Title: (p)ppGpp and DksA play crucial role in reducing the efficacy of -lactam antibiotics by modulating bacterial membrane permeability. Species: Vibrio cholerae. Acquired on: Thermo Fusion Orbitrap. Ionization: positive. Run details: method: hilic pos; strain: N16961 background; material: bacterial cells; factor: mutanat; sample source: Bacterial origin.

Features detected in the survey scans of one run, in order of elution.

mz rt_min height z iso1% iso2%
611.1846 14.52 5.8e3 - - -
195.1226 14.55 9.6e3 - - -
346.7405 14.55 5.6e3 - - -
107.0704 14.61 2.1e4 - - -
71.0857 14.61 1.6e4 - - -
174.1125 14.61 5.4e3 - - -
469.2771 14.67 7.7e3 - - -
294.2914 14.67 6.1e3 - - -
202.0561 14.67 5.4e3 - - -
94.9297 14.73 5.7e4 - - -
376.7880 14.76 5.6e3 - - -
538.1628 14.76 5.3e3 - - -
378.6752 14.82 5.4e3 - - -
236.8314 14.85 5.4e3 - - -
185.1172 14.85 5.4e3 - - -
195.1228 14.88 1.0e4 - - -
289.1412 14.91 5.4e3 - - -
408.6261 14.91 5.4e3 - - -
394.2895 14.97 5.7e3 - - -
97.1013 15.00 5.4e3 - - -
132.0656 15.09 9.0e3 - - -
263.2495 15.11 9.5e3 - - -
289.2738 15.14 3.2e4 - - -
195.1227 15.17 1.2e4 - - -
486.5533 15.17 7.0e3 - - -
292.8540 15.17 6.2e3 - - -
299.2581 15.20 5.8e3 - - -
85.1013 15.23 2.6e4 - - -
155.1431 15.23 1.1e4 - - -
276.2533 15.23 8.8e3 - - -
289.2374 15.23 8.3e3 - - -
344.7431 15.29 5.2e3 - - -
297.2400 15.35 5.7e3 - - -
468.5819 15.38 6.4e3 - - -
278.9518 15.41 1.6e4 - - -
282.2792 15.41 7.0e3 - - -
372.8299 15.41 5.7e3 - - -
199.0390 15.44 1.4e4 - - -
149.0234 15.50 5.4e4 - - -
126.0550 15.50 6.4e3 - - -
